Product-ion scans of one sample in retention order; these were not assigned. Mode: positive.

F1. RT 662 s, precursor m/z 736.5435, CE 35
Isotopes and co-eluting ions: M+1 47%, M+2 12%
```text
150.8156: 10
184.0750: 100
185.0781: 22
260.8471: 8
312.7289: 10
623.3964: 9
```

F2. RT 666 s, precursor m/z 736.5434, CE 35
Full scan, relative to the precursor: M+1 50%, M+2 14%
```text
86.0969: 13
134.9634: 11
177.1695: 9
184.0750: 100
185.0781: 27
186.0799: 10
240.8839: 8
388.0901: 10
439.2083: 11
468.4273: 11
524.6682: 10
608.7935: 9
```

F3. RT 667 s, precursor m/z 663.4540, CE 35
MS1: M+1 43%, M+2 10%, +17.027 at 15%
```text
251.0469: 3
327.0784: 36
383.1411: 46
439.2036: 63
495.2664: 100
551.3291: 38
607.3917: 51
663.4540: 38
```

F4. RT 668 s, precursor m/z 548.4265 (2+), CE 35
```text
108.7701: 6
115.0752: 7
115.1115: 25
117.0910: 26
122.4190: 6
122.8755: 9
125.7143: 8
146.7459: 8
149.5821: 9
149.5901: 9
149.5979: 20
149.6062: 31
149.6150: 50
149.6243: 56
149.6329: 32
149.6415: 21
149.6494: 15
149.6570: 10
149.7637: 10
149.8586: 10
173.1537: 100
178.2809: 15
178.2883: 14
185.6895: 9
205.5177: 9
208.4269: 9
231.1961: 22
233.1753: 23
249.2061: 15
276.6299: 11
279.6096: 10
510.1889: 12
552.1233: 12
622.9111: 11
790.5905: 14
848.6305: 17
```

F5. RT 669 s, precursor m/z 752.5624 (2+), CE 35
```text
137.1069: 9
157.1226: 35
159.1380: 14
175.1333: 100
178.2867: 81
204.1544: 11
233.1753: 96
241.6894: 9
251.1879: 9
262.1967: 21
291.2175: 57
299.7303: 16
309.2282: 17
320.2374: 8
349.2594: 31
357.7721: 11
361.2748: 31
367.2705: 19
387.2939: 8
389.3046: 10
392.2937: 14
407.3018: 37
425.3124: 16
448.7767: 8
465.3439: 33
468.2718: 8
483.3535: 11
500.3815: 11
523.3842: 15
565.2742: 9
584.5757: 9
674.5109: 13
732.5455: 13
744.5569: 10
752.5641: 29
767.3357: 9
```

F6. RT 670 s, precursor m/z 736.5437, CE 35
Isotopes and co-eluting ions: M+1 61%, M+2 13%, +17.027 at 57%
```text
86.0970: 18
140.1768: 9
184.0752: 100
185.0778: 18
186.0793: 11
270.8969: 9
482.4818: 10
529.2256: 10
571.3600: 9
```

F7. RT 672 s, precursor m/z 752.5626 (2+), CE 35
```text
137.1068: 10
157.1225: 27
159.1381: 8
175.1331: 100
178.2839: 43
204.1541: 12
233.1753: 76
234.1781: 9
241.6885: 11
251.1862: 10
262.1965: 23
270.7094: 10
291.2174: 50
299.7303: 9
309.2288: 14
320.2388: 9
328.7517: 10
349.2594: 29
357.7727: 8
361.2752: 14
367.2701: 22
407.3015: 40
408.3038: 8
425.3122: 17
465.3437: 27
466.3472: 8
483.3531: 11
500.3816: 9
523.3864: 12
541.3953: 9
556.4078: 8
558.4228: 10
616.4657: 17
674.5084: 15
732.5474: 10
752.5648: 17
```

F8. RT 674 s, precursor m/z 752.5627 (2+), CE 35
```text
157.1226: 35
159.1380: 11
166.1280: 12
175.1333: 100
176.1372: 16
178.2839: 15
204.1544: 20
204.6562: 9
233.1755: 93
233.6776: 15
234.1785: 12
242.1905: 12
251.1861: 9
262.1966: 25
262.6981: 24
291.2178: 56
291.7192: 11
309.2287: 13
320.2374: 12
349.2592: 25
350.2628: 15
367.2708: 16
407.3019: 38
408.3049: 18
416.3157: 11
425.3134: 22
465.3438: 23
466.3466: 18
483.3537: 10
524.3890: 9
558.4229: 11
672.4926: 9
674.5035: 12
675.5125: 10
730.5306: 11
791.5920: 11
```

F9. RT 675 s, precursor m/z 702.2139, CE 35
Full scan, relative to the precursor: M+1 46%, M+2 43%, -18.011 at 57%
```text
91.0579: 31
103.9510: 6
149.0461: 24
168.9744: 7
184.0751: 36
188.9119: 6
223.0658: 41
225.0450: 42
227.0244: 7
268.9798: 13
281.0537: 22
283.0323: 11
285.0122: 74
286.7763: 8
297.0851: 11
299.0645: 69
324.9886: 7
341.0193: 8
355.0734: 100
359.0319: 51
371.1048: 71
414.7472: 7
429.0930: 58
445.1244: 26
```

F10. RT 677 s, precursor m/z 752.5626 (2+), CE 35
```text
137.1068: 11
157.1225: 29
159.1382: 13
166.1277: 8
175.1333: 100
178.2854: 58
178.2938: 8
204.1540: 13
233.1754: 65
241.6891: 8
251.1868: 10
262.1965: 14
270.7101: 7
291.2175: 35
299.7305: 12
309.2280: 16
349.2594: 28
361.2754: 23
367.2697: 15
392.2924: 11
407.3023: 26
425.3127: 15
442.3379: 6
465.3441: 21
473.8574: 8
483.3570: 8
498.3634: 7
500.3830: 7
523.3858: 12
540.4131: 7
556.4105: 7
558.4240: 11
616.4634: 6
674.5069: 8
744.5519: 6
752.5641: 13
```

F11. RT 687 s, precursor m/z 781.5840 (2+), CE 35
```text
149.6031: 25
149.6111: 39
149.6195: 58
149.6283: 44
149.6365: 28
157.1224: 35
175.1331: 100
178.2812: 15
178.2888: 15
184.0738: 26
223.0642: 33
224.0641: 17
233.1752: 86
262.1964: 40
281.0516: 16
285.0102: 23
286.0105: 28
291.2176: 58
299.0628: 33
299.7308: 15
300.0646: 16
328.7543: 15
349.2597: 36
355.0708: 76
356.0712: 46
359.0287: 18
367.2681: 15
371.1023: 50
372.1041: 44
407.3015: 50
430.0909: 21
445.1210: 21
446.1196: 33
465.3427: 24
483.3536: 16
558.4260: 27
```

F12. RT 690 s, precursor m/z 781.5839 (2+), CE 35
```text
157.1227: 27
175.1332: 100
178.2795: 53
178.2907: 37
184.0738: 21
204.1543: 19
223.0644: 27
225.0437: 20
233.1755: 69
262.1964: 22
285.0108: 38
286.0114: 13
291.2177: 44
299.0629: 34
299.7315: 16
300.0641: 16
309.2285: 13
320.2377: 12
349.2598: 33
355.0709: 38
356.0726: 37
359.0302: 15
360.0308: 14
367.2705: 13
371.1020: 40
372.1031: 29
407.3019: 36
425.3120: 26
446.1220: 14
465.3436: 23
523.3868: 15
541.3970: 12
556.4059: 13
616.4678: 18
674.5056: 15
732.5469: 16
```

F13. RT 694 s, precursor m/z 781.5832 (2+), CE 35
```text
146.9820: 3
149.6077: 3
149.6161: 4
149.6250: 4
149.6333: 2
157.1224: 2
175.1330: 7
184.0736: 100
233.1752: 7
291.2174: 2
349.2592: 3
355.0707: 3
356.0712: 3
357.0685: 2
371.1010: 2
372.1029: 3
599.5024: 3
723.4941: 3
```

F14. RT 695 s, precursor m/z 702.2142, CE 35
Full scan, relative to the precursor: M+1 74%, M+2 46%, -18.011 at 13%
```text
91.0581: 23
109.1021: 3
139.0275: 3
149.0464: 16
167.0569: 11
184.0754: 17
187.9718: 4
201.1513: 3
223.0659: 42
225.0453: 34
227.0237: 5
267.0014: 6
268.9815: 10
281.0539: 22
283.0330: 8
285.0128: 68
297.0687: 5
297.0859: 17
299.0649: 62
324.9901: 6
341.0218: 16
343.0000: 5
355.0739: 100
359.0323: 53
371.1054: 71
401.0606: 3
429.0935: 55
445.1251: 25
570.4223: 3
```

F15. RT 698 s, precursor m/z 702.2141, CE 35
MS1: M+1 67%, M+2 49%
```text
91.0574: 27
114.0735: 3
149.0451: 22
167.0554: 13
184.0735: 5
207.0324: 2
221.0848: 2
223.0639: 42
225.0432: 49
227.0226: 6
239.0954: 3
266.9993: 7
268.9785: 11
281.0513: 28
283.0307: 8
285.0099: 82
297.0828: 16
299.0621: 71
324.9870: 8
341.0180: 13
342.9972: 5
344.9772: 3
355.0702: 100
359.0287: 53
371.1015: 67
373.0812: 4
429.0889: 48
445.1202: 29
```

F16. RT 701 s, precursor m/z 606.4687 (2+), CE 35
```text
115.1117: 15
117.0910: 35
139.7956: 7
143.1380: 8
149.5671: 8
149.5831: 7
149.5915: 10
149.6002: 13
149.6082: 29
149.6173: 48
149.6268: 41
149.6355: 26
149.6435: 12
149.6520: 12
149.6610: 8
149.7013: 7
169.1794: 8
173.1537: 100
175.1332: 25
178.2849: 20
233.1751: 19
234.9083: 9
289.2372: 12
291.2173: 14
347.2795: 11
356.7423: 11
389.8234: 9
394.7614: 10
402.7490: 9
405.3212: 12
531.7375: 10
567.1191: 10
596.4768: 10
906.6816: 15
964.7138: 16
1063.6019: 10
```

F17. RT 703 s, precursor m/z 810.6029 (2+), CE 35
```text
146.9824: 10
149.5859: 5
149.5939: 5
149.6018: 8
149.6098: 15
149.6182: 25
149.6268: 20
149.6351: 13
149.6428: 7
149.6582: 4
157.1223: 9
173.1177: 5
175.1335: 25
178.2832: 8
184.0739: 100
185.0769: 6
233.1753: 18
250.0826: 5
255.9580: 4
262.1965: 8
291.2179: 13
294.7899: 5
299.1859: 5
309.2805: 6
349.2588: 7
367.2713: 4
391.7469: 4
407.3018: 8
465.3423: 6
627.5326: 10
732.5525: 6
751.5306: 6
789.5765: 5
810.6016: 90
1174.6249: 5
1536.8766: 5
```

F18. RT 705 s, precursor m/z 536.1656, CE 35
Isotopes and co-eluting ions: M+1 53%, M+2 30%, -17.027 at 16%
```text
73.0466: 11
91.0572: 6
95.0852: 2
149.0449: 24
167.0553: 18
221.0845: 5
223.0635: 5
225.0433: 6
239.0951: 4
281.0514: 35
283.0308: 5
299.0621: 100
318.7925: 3
326.9659: 3
329.0665: 2
344.9769: 18
359.0291: 8
415.0381: 20
471.7987: 3
503.1083: 29
519.1394: 6
536.1664: 6
```

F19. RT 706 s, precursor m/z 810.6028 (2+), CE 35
```text
146.9818: 4
157.1225: 6
175.1330: 16
177.4596: 2
178.2834: 31
180.3757: 2
184.0737: 100
185.0773: 6
187.0167: 2
207.1669: 2
233.1751: 19
253.7414: 2
262.1965: 2
291.2173: 9
349.2590: 6
367.2691: 4
407.3008: 5
465.3441: 5
483.3542: 3
523.3834: 4
541.3983: 2
558.4188: 3
598.9089: 3
604.6224: 2
627.5284: 7
678.8978: 3
730.5296: 3
751.5234: 4
778.5815: 3
810.5966: 88
1180.3511: 3
1276.4277: 3
1391.1600: 3
1510.0839: 3
```

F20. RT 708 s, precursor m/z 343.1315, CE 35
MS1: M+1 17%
```text
105.9905: 8
105.9945: 9
149.0452: 24
167.0560: 12
225.8045: 8
336.8380: 9
343.1326: 100
```

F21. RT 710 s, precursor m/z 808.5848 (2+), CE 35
```text
146.9821: 4
157.1226: 3
175.1332: 9
178.2787: 4
178.2888: 8
184.0738: 100
185.0770: 6
233.1751: 7
262.1966: 2
291.2171: 4
349.2589: 4
407.2996: 2
605.5486: 3
627.5321: 6
725.5559: 2
751.5222: 6
810.5040: 12
810.5972: 91
```

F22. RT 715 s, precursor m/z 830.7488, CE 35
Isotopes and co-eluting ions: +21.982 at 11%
```text
91.1132: 6
124.9999: 3
127.0066: 6
146.9820: 2
184.0736: 42
189.0904: 100
647.5014: 4
771.4953: 4
830.7493: 25
```

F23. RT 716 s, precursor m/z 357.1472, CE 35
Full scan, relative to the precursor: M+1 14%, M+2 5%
```text
66.0988: 3
91.0572: 3
357.1478: 100
```

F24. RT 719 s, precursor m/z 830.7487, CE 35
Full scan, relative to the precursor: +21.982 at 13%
```text
91.1132: 6
124.9999: 4
127.0067: 7
146.9820: 5
184.0737: 44
189.0904: 100
642.6667: 6
647.5013: 6
771.4937: 8
830.7492: 26
```

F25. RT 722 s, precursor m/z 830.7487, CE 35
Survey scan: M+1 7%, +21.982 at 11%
```text
91.1132: 6
125.0000: 3
127.0067: 6
184.0738: 38
189.0905: 100
642.6677: 6
647.5039: 3
771.4954: 5
830.7505: 28
```

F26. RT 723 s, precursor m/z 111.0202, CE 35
```text
56.9647: 3
57.9347: 12
58.9325: 2
70.0650: 19
74.9374: 4
75.9353: 9
76.9951: 3
78.9988: 7
83.0602: 4
84.9456: 3
88.0042: 100
91.0058: 3
93.9457: 4
97.0094: 23
97.9533: 3
98.9612: 12
100.0111: 12
102.9462: 4
102.9562: 2
```

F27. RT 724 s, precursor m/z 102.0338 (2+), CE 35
```text
56.0495: 4
56.9648: 100
58.0652: 4
58.5046: 57
60.0444: 5
61.0072: 4
61.0284: 4
61.0396: 8
61.0477: 3
67.5099: 71
70.0125: 43
74.0601: 2
76.5152: 16
79.0179: 76
81.5205: 5
88.0232: 17
90.5259: 11
99.5312: 2
149.6120: 3
149.6212: 4
149.6302: 3
```

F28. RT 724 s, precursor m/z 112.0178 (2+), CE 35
```text
58.9326: 2
59.9302: 4
75.9354: 7
79.4978: 12
88.0043: 5
88.5032: 100
89.0020: 42
91.0059: 3
93.9460: 5
97.5084: 6
98.0072: 15
100.0112: 16
100.5100: 10
100.9568: 4
102.9464: 3
115.9640: 6
116.9620: 60
117.9596: 32
118.9674: 12
134.9726: 11
135.9702: 11
157.9886: 3
```

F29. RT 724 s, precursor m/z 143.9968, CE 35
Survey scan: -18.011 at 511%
```text
56.9648: 75
58.9608: 5
59.0063: 8
61.0072: 7
61.9278: 16
68.0116: 8
70.0126: 62
71.0105: 3
77.0169: 3
79.0179: 100
80.0158: 10
82.0223: 5
84.9598: 3
88.0232: 22
91.0276: 10
98.0601: 3
100.0330: 2
102.9544: 5
120.9650: 19
```

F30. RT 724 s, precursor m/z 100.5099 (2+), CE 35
```text
55.0178: 11
55.0543: 7
56.0494: 11
57.0448: 5
58.0287: 11
58.0652: 7
59.0311: 15
59.0491: 22
59.0604: 21
60.0444: 100
61.0104: 9
68.9946: 4
69.0334: 4
72.0443: 12
72.0682: 8
72.0808: 5
75.0261: 11
77.0417: 36
79.0211: 7
82.0287: 4
83.0127: 11
83.0240: 5
83.0495: 4
93.0366: 10
149.1281: 4
149.5768: 4
149.5847: 5
149.6014: 6
149.6095: 13
149.6184: 21
149.6276: 16
149.6364: 9
149.6445: 4
149.6606: 4
178.2826: 6
178.2899: 4
```

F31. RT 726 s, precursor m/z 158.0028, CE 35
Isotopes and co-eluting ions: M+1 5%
```text
60.9863: 10
63.0020: 4
67.0541: 2
74.9375: 5
75.9353: 6
78.9969: 56
93.9461: 3
95.0856: 3
97.0075: 100
102.0133: 3
106.9919: 93
112.0756: 3
112.1120: 3
115.9642: 4
116.9617: 3
120.0235: 6
125.0025: 78
130.0079: 8
134.9725: 2
148.0184: 3
158.0028: 4
```

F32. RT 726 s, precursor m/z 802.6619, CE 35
```text
87.0900: 3
89.1056: 3
102.1088: 5
104.1246: 3
117.1279: 3
184.0733: 15
189.0901: 24
360.3582: 2
373.3558: 4
614.6437: 100
```

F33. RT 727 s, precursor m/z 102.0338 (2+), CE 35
```text
56.0494: 10
56.9647: 100
58.0651: 6
58.5046: 65
60.0443: 22
61.0072: 3
61.0283: 23
61.0396: 23
61.0477: 8
67.5098: 90
70.0125: 44
74.0600: 7
76.5151: 20
79.0178: 92
81.5205: 5
84.0444: 3
85.0285: 4
88.0232: 24
90.5258: 10
178.2757: 2
178.2825: 5
178.2898: 3
```

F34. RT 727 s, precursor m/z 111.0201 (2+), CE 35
```text
56.9647: 3
57.9347: 7
70.0650: 5
72.9370: 3
75.9352: 6
76.5151: 4
78.9988: 3
79.4976: 3
83.0602: 10
85.5204: 5
87.0040: 7
87.5056: 5
88.0041: 60
88.5030: 84
93.9458: 4
97.0094: 85
97.5083: 17
98.9611: 4
99.5121: 31
100.0111: 28
106.0147: 13
108.5174: 17
111.0200: 4
113.9635: 14
114.9639: 3
115.9639: 100
116.9618: 49
116.9718: 44
131.9741: 3
133.9745: 36
134.9723: 15
138.9800: 7
139.9879: 5
156.9907: 7
157.9883: 4
178.2823: 3
```

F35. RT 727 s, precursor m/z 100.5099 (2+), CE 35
```text
55.0178: 12
55.0542: 5
56.0495: 5
57.0447: 5
58.0286: 12
58.0650: 9
59.0311: 9
59.0491: 25
59.0603: 15
60.0443: 100
61.0104: 8
68.9946: 5
69.1331: 4
72.0443: 18
72.0636: 4
72.0806: 5
75.0260: 11
77.0416: 31
79.0209: 10
82.0286: 5
82.0649: 6
83.0127: 12
83.0238: 11
93.0365: 11
119.0171: 3
145.9960: 4
149.5953: 4
149.6043: 8
149.6119: 14
149.6211: 21
149.6301: 15
149.6384: 9
149.6459: 4
149.7181: 4
176.1069: 3
178.2859: 9
```

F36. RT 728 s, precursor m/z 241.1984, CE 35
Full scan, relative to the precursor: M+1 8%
```text
59.0312: 3
75.0261: 75
77.0417: 3
93.0366: 100
115.0574: 10
116.0525: 7
119.0526: 2
123.8407: 2
158.9283: 2
213.1675: 10
241.1989: 45
```

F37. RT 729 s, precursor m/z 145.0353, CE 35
```text
60.9864: 9
62.9290: 38
75.0260: 11
78.9970: 19
80.9926: 3
81.0143: 4
88.0756: 2
93.0366: 13
97.0076: 28
99.0033: 8
99.0917: 3
103.9556: 15
104.0087: 10
117.1024: 3
121.9663: 56
122.0193: 100
127.0867: 2
131.9618: 2
145.0355: 5
```

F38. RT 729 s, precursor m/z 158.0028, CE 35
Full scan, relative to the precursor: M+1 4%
```text
60.9863: 5
78.9969: 30
97.0075: 100
102.0130: 3
106.9918: 48
120.0235: 11
125.0025: 68
130.0079: 7
148.0185: 7
```

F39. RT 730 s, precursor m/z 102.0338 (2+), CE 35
```text
54.2441: 2
56.0494: 14
56.9647: 100
57.0698: 2
58.0651: 8
58.5045: 61
60.0443: 24
61.0283: 32
61.0395: 35
61.0477: 10
67.5098: 78
70.0125: 42
74.0599: 10
74.0964: 4
76.5151: 16
79.0178: 65
81.5204: 4
83.7592: 3
84.0445: 3
85.0284: 7
88.0231: 18
88.9035: 3
90.5258: 10
97.0078: 3
127.7290: 2
134.8921: 2
160.5360: 2
178.2807: 8
178.2901: 5
188.5722: 2
```

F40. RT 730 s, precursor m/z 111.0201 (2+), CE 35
```text
55.0542: 6
56.9648: 4
57.9348: 7
67.5099: 3
69.0448: 3
69.0699: 5
70.0288: 3
70.0650: 5
72.9371: 3
75.9353: 4
76.5153: 4
78.9989: 5
79.4978: 13
83.0603: 15
87.0041: 10
87.5056: 9
88.0043: 100
88.5032: 62
90.9477: 3
91.0059: 3
93.0447: 4
97.0095: 34
97.5082: 5
98.9613: 9
99.5122: 22
100.0111: 11
113.9637: 23
114.9641: 6
114.9677: 3
115.9641: 83
116.9620: 38
116.9719: 26
133.9746: 26
134.9725: 9
138.9802: 4
178.2867: 3
```

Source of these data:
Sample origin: Homo sapiens
Instrument: Thermo Orbitrap Fusion Lumos Tribrid
Method: reversed-phase positive mode
Material: pre-infusion CD19 CAR-T cells
Clinical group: leukemia
Run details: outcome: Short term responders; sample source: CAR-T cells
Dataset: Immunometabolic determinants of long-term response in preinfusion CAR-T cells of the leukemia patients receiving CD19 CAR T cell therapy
